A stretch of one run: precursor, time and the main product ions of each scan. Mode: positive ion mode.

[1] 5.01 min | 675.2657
675.267/32
673.377/4
672.322/5
636.247/6
635.257/30
634.260/38
633.256/100
602.226/9
602.033/3
601.985/4
601.239/12
575.238/8
574.233/16
573.234/26
556.192/6
555.192/3
486.151/5
472.178/3
227.132/5
149.096/3
147.118/3

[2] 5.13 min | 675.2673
675.267/100
662.243/4
661.244/8
660.242/16
658.263/1
657.256/2
647.269/1
646.249/2
645.234/4
644.242/4
643.242/3
618.227/1
617.229/2
585.238/1
575.201/1
574.194/1
573.196/2
557.196/1
556.193/1
555.192/4
498.188/1
497.172/1

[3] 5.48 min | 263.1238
233.028/7
227.029/8
217.041/8
203.025/14
191.022/18
177.008/13
168.027/8
167.022/100
153.003/10
152.986/11
149.013/97
146.996/11
143.003/10
134.997/11
131.001/87
121.100/7
116.983/13
112.992/27
98.974/24
97.026/18
93.067/11
91.051/18

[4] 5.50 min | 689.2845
689.281/100
675.263/3
674.261/5
673.264/2
672.274/8
671.271/12
661.272/3
660.273/6
659.264/14
658.265/21
657.259/11
643.238/1
631.235/2
630.234/3
629.226/2
558.199/2
557.205/4
556.191/4
555.190/2
540.002/2
498.192/2
497.180/3

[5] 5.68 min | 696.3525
625.321/11
615.820/13
538.303/18
537.303/100
437.194/15
365.086/12
359.171/6
358.663/13
358.166/39
353.262/8
347.103/7
335.261/14
321.047/6
261.221/50
233.221/7
228.054/8
173.134/9
163.150/8
156.034/6
145.100/9
137.129/7
95.087/7

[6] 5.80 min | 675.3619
675.357/100
639.222/5
617.230/8
513.300/14
379.007/6
353.279/6
347.091/4
279.230/4
261.224/10
243.087/4
220.937/4
184.069/5
149.134/6
95.083/6
81.070/4

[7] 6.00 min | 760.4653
760.463/100
721.949/3
293.185/4
292.189/11
225.033/4
137.096/3
137.068/4
120.078/3
101.018/3

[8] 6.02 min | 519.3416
519.340/28
517.381/8
517.348/10
449.257/8
431.257/4
418.314/4
417.308/10
335.255/5
264.267/18
260.120/4
252.270/4
190.975/3
187.158/4
185.076/8
184.072/100
184.005/3
141.065/53
135.115/4
124.998/5
107.087/3
104.107/7
103.039/3

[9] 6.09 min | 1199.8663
808.574/5
807.573/8
434.294/4
433.292/13
417.285/2
416.286/24
415.282/100

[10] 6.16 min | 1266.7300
1266.730/100
810.574/5
417.252/4
416.356/23
416.310/5
398.348/7
395.247/8
377.233/5
295.114/7
277.207/5
255.211/17
195.107/5
145.050/6

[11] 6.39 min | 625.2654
623.032/32
622.028/100
558.019/5
541.008/4
540.007/14
477.989/6
475.994/4
455.985/2
415.971/2
413.977/3
393.972/4

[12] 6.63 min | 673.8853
673.888/81
671.189/13
664.872/16
515.315/52
509.159/20
417.354/31
416.351/56
350.223/13
349.236/100
347.154/17
313.276/21
261.219/12
255.212/14
239.233/26
163.151/14
161.129/17
159.119/15
145.049/18
124.109/16
107.084/17
97.027/18
95.086/14

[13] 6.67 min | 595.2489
595.246/100
577.233/5
535.219/5
387.241/6
375.026/9
369.226/7
357.017/5
332.217/6
331.215/24
313.206/9
302.991/4
301.998/3
300.990/68
284.980/4
282.982/37
264.970/25
254.986/3
246.955/3
224.973/4
219.018/4
201.005/9
182.996/7

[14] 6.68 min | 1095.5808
541.290/8
540.292/24
539.288/100
314.276/2
313.274/12
257.248/2
240.239/5
239.237/27
209.011/4
191.001/7
127.037/2
111.043/2

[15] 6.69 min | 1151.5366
614.264/6
613.257/17
597.245/8
596.250/22
595.246/100
577.237/2

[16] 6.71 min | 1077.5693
595.240/4
542.296/2
541.293/13
540.294/34
539.290/100
522.353/3
521.343/4
520.337/9
355.273/2
314.278/5
313.274/31
313.244/5
275.262/2
240.242/6
239.237/43
209.013/6
191.000/13
132.992/3
127.037/4
109.103/2
104.103/3
81.072/2

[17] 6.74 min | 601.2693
601.262/100
599.234/4
581.355/3
558.040/3
341.279/2
340.292/22
339.290/58
317.181/2
317.066/3
293.058/4
270.988/7
261.040/5
198.962/3
173.018/3
163.066/3
155.007/11
149.130/3
123.107/2
109.096/3
109.031/3
98.980/2
95.085/5

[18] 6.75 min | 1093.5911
541.284/4
540.292/20
539.290/100
538.308/20
537.304/90
313.274/12
257.247/3
240.241/4
239.236/25
209.015/4
191.003/5
127.038/4

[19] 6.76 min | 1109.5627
1109.563/29
622.035/2
615.264/3
614.268/5
613.259/21
599.235/3
597.243/13
596.250/27
595.246/100
595.149/4
539.271/5
537.293/6
537.230/3
375.034/3
331.287/11
313.271/30
267.160/3
239.241/18
239.210/5

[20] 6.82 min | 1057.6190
1057.621/100
1055.471/4
595.248/9
542.338/5
541.313/3
505.785/3
501.356/3
483.212/4
455.322/3
437.301/3
361.276/3
335.262/4
185.075/4
121.068/3

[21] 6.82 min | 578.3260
481.320/3
445.294/3
411.174/3
396.282/3
394.296/3
355.272/3
354.268/24
353.265/100
353.213/5
341.051/7
331.219/5
313.276/3
281.010/3
249.007/12
244.950/4
230.990/17
212.990/3
184.068/3
177.132/3
173.132/3
163.150/4
143.005/3

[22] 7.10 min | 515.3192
513.301/17
479.327/6
478.331/14
478.259/8
459.249/100
459.187/8
437.192/6
415.220/11
337.201/5
329.103/6
314.276/6
313.272/22
302.979/6
255.223/5
244.950/7
204.088/5
198.972/6
184.071/12
146.983/14
137.044/21
104.106/39
86.095/6

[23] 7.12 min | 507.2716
507.272/56
505.234/8
459.066/6
452.247/5
449.201/8
433.227/12
415.231/6
415.188/6
365.000/5
342.341/6
315.271/6
315.204/5
314.276/16
313.274/81
269.039/14
239.235/5
196.011/5
195.003/100
191.040/5
184.072/13
176.992/59
169.132/5

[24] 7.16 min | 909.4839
909.481/100
747.429/4
682.347/3
681.346/5
631.259/2
501.352/1
475.256/1
457.235/1
335.189/2
335.160/2
319.221/2
285.098/4
279.158/1
229.171/1
191.107/1
127.038/1
84.082/1

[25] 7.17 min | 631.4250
387.213/2
371.208/3
358.207/3
357.195/3
355.211/3
354.201/13
353.199/75
336.193/15
335.190/100
335.116/3
333.173/3
331.133/2
318.182/3
317.180/12
203.023/4
173.120/3

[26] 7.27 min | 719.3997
719.397/100
557.352/1
493.267/1
492.265/6
491.261/23
471.211/1
470.205/2
469.280/1
469.206/11
394.265/1
393.262/1
307.224/3
285.099/2
251.124/1
243.086/1
233.194/1
211.139/1
185.042/1
127.038/1
123.113/1
109.100/1
97.029/1

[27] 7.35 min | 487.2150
487.215/8
474.200/13
473.197/42
469.206/9
431.191/10
419.183/12
355.214/9
354.919/12
338.207/15
337.204/83
319.188/16
246.965/8
245.011/9
242.994/36
228.980/14
224.986/8
204.979/100
190.963/11
186.969/9
168.958/17
150.947/20
95.084/11

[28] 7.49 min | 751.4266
751.423/100
749.381/10
522.355/10
501.235/10
492.273/7
491.269/22
461.314/4
420.275/6
419.279/20
355.221/9
341.258/6
339.287/5
321.236/8
307.227/5
291.195/5
285.172/5
283.151/6
281.176/13
184.075/9
104.105/12

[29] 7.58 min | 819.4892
819.484/100
817.650/16
817.478/20
816.630/19
799.612/4
640.441/4
622.028/4
569.291/7
501.360/4
491.262/20
491.208/5
467.207/5
383.278/4
379.234/4
353.187/3
351.226/4
259.195/4
255.218/6
239.239/5
161.128/6
131.082/3
107.083/3

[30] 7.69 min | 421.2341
421.231/26
419.277/100
369.194/13
357.233/8
355.212/13
351.183/21
337.206/17
335.191/6
333.180/7
321.142/20
319.194/9
317.242/8
311.261/10
289.153/6
262.097/6
261.098/10
247.086/7
221.055/15
146.997/6
112.999/8

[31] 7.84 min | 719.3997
719.397/100
717.384/18
557.352/1
520.301/4
519.294/8
492.258/3
491.261/6
467.186/2
442.177/3
441.171/19
371.192/2
369.191/2
281.178/1
261.224/1
260.209/1
259.214/1
249.109/2
185.040/1
147.115/2
145.049/1
107.079/1
97.030/1

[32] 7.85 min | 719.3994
719.398/100
717.384/100
555.324/3
520.300/3
519.300/5
493.275/2
492.260/5
491.262/38
469.198/2
467.187/8
442.189/2
441.175/13
333.250/3
307.225/3
281.177/3
260.202/3
250.111/3
249.112/12
147.115/2
133.099/2
119.083/2
95.084/2

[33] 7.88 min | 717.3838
717.383/100
519.290/4
492.264/7
491.257/25
469.214/4
467.188/10
441.177/3
422.296/4
421.289/7
308.229/4
307.229/5
285.168/6
281.174/4
269.183/4
249.109/20
149.090/3

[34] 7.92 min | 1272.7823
1272.772/100
818.646/2
817.634/3
816.641/10
501.229/6
417.358/3
416.352/16
402.289/4
401.291/12
400.335/2
398.345/6
381.309/2
273.221/8
255.209/7
239.238/6
155.074/4
145.051/3
128.042/2

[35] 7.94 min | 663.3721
663.375/100
622.023/14
491.261/20
416.338/5
413.176/10
361.235/8
285.096/4
255.204/4
215.180/5
185.136/6
149.131/5
149.094/6

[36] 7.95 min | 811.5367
809.438/9
490.327/3
477.240/2
419.273/10
418.269/23
417.262/100
385.189/3
335.258/2
204.116/2
185.075/3
184.072/9
97.103/2

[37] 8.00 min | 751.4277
751.419/100
749.409/5
520.295/4
519.305/9
519.265/6
475.200/5
473.200/22
437.202/4
405.064/5
335.256/4
255.120/5
218.994/6
135.120/3
123.117/4

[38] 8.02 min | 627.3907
625.281/3
625.034/7
624.032/76
622.031/4
560.022/4
542.012/7
541.014/4
350.238/11
349.236/42
349.178/3
335.266/4
333.948/3
302.146/10
301.141/100
245.075/4
193.094/3
149.098/2
139.075/2
119.081/2
109.102/3
105.072/3
95.082/3

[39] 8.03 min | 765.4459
763.429/65
663.376/44
516.285/21
515.246/26
505.379/39
492.278/37
491.266/100
485.278/68
465.277/23
452.236/20
438.203/37
437.198/49
350.227/22
335.220/21
324.133/21
313.276/23
311.246/27
297.168/55
233.184/32
193.125/26

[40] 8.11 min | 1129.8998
361.301/3
360.298/23
359.294/100
342.289/4
341.284/14
323.274/5
277.217/2
263.201/3
249.185/3
245.226/3
237.185/2
223.170/3
209.153/3
195.137/3
191.179/2
177.164/3
169.122/2
163.147/3
149.132/3

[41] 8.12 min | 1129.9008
361.301/3
360.298/23
359.295/100
342.288/4
341.284/15
323.273/5
263.200/4
249.184/3
245.227/3
237.186/2
223.169/3
209.153/3
195.138/4
191.179/2
177.164/3
169.122/3
163.148/3
149.132/4

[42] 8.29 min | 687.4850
394.253/2
393.252/2
392.250/23
391.245/100
331.225/7
320.228/6
319.224/35

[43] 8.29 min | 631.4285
629.294/24
568.310/4
524.325/4
371.217/16
354.205/18
353.202/100
337.106/4
335.253/4
335.191/18
333.275/4
331.259/5
320.222/4
319.218/8
287.112/6
272.129/5
271.129/6
269.110/4
253.116/5
189.113/3
188.973/3
103.053/4
83.089/4

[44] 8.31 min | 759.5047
622.035/3
551.176/2
519.281/3
393.253/3
392.250/29
391.245/100
391.163/4
351.160/3
349.128/2
335.255/4
331.224/10
303.155/2
283.152/3
261.095/3
191.137/3
184.072/10
171.113/2
121.099/4
95.088/3

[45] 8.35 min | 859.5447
859.537/100
391.240/3
275.231/3
254.107/3
109.097/3

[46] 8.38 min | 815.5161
815.507/100
813.433/3
781.486/2
729.871/2
706.081/2
583.112/2
448.250/2
447.243/6
392.252/2
391.241/3
365.169/2
353.215/2
349.189/2
347.188/3
312.108/2
219.020/2
97.031/2

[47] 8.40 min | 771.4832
771.484/100
674.406/2
624.402/2
611.257/2
460.845/2
437.285/2
433.285/2
398.277/4
397.269/16
340.301/2
262.147/2

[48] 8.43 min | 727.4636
727.461/100
545.377/7
467.375/3
450.263/3
449.249/3
437.186/3
391.247/5
369.171/5
341.204/2
335.258/10
285.170/6
267.165/3
229.151/2
211.135/3
198.131/2
135.115/3

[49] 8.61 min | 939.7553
641.492/8
640.490/38
639.487/100
376.246/3
375.242/19
358.235/8
357.232/43
340.225/2
339.221/10

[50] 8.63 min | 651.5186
355.193/3
353.258/3
352.255/20
351.250/100
324.258/2
323.255/12

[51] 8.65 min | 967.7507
669.484/6
668.484/34
667.483/100
641.483/2
640.490/13
639.486/27
380.248/3
376.249/4
375.241/32
358.235/15
357.231/63
345.234/3
340.225/5
339.220/16

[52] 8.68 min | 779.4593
779.454/100
663.364/7
520.297/6
519.295/18
501.243/7
478.238/2
453.357/3
337.271/6
315.129/2
283.154/4
243.089/3
229.051/2
198.077/2
193.159/3
177.964/2

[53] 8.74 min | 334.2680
332.332/49
313.206/4
295.194/17
291.195/6
287.159/3
271.151/3
267.162/3
253.150/3
241.271/24
240.268/100
212.240/4
187.131/3
170.974/3
147.039/3
135.120/3
135.000/3
129.065/3
119.084/8
107.080/3
98.973/5
92.053/3
91.054/67

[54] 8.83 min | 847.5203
847.515/100
845.504/5
844.494/7
569.296/11
520.291/5
519.294/15
481.382/3
383.174/3
351.206/5
333.170/2
313.275/5
302.148/3
258.013/3
189.112/2
131.085/3

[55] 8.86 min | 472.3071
472.305/22
454.294/2
412.286/4
372.257/6
354.248/2
238.072/4
221.059/3
220.056/2
214.963/2
202.054/2
197.062/10
196.060/100
192.066/2
179.056/4
178.049/44
160.039/13
153.041/6
134.060/6
133.101/2
132.036/2
122.058/2
104.047/4

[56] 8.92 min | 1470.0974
1052.481/12
1051.488/12
938.393/18
806.344/11
659.282/15
590.262/12
512.214/17
473.202/17
455.186/13
427.195/31
425.188/11
359.151/11
341.145/14
295.143/27
281.131/14
280.130/100
267.152/20
263.108/12
254.115/18
159.092/19
133.060/13
120.079/24

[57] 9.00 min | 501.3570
501.354/100
498.329/2
483.350/3
385.187/3
367.179/2
343.196/2
337.204/2
334.218/3
333.212/8
331.155/2
248.086/2
229.085/2
223.045/2
221.042/2
188.113/3
159.002/2

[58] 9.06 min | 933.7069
637.463/7
636.459/38
635.455/100
374.231/4
373.225/18
356.220/6
355.215/32
337.206/4

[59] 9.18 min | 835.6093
833.500/10
833.391/3
555.284/3
487.382/4
486.364/16
486.254/3
485.362/100
484.354/57
483.347/6
374.235/12
373.233/53
337.212/3
322.280/3
321.279/12
284.124/3
257.147/3
148.082/3

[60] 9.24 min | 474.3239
197.065/13
196.061/100
179.051/7
178.050/54
160.039/16
153.041/7
134.060/11
132.042/4
104.049/3

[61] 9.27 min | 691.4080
691.398/100
689.439/5
622.018/5
602.016/6
540.005/5
520.303/9
519.291/25
513.354/13
413.177/5
379.278/7
378.277/22
377.266/79
337.270/10
335.259/5
307.227/8
281.176/11
207.132/5
195.106/7
171.118/7
149.093/5
117.069/5
105.067/5

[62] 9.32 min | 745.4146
745.412/100
611.470/5
520.285/6
519.288/15
469.194/5
467.198/8
437.192/9
357.285/7
335.249/6
335.209/5
317.176/6
298.086/6
229.147/9
184.077/5
161.133/8
85.027/5

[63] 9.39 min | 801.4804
801.472/100
798.473/5
798.396/4
745.421/6
551.278/6
492.261/13
491.262/20
442.303/6
413.197/9
411.202/35
355.261/5
335.189/4
335.160/7
333.202/10
277.250/9
261.228/5
259.242/5
149.130/5
145.105/5
121.102/7
81.025/5

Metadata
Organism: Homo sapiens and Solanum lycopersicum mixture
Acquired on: maXis
Serum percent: 0
Extract: 70/30 methanol/water, SPE Oasis HLB
Material: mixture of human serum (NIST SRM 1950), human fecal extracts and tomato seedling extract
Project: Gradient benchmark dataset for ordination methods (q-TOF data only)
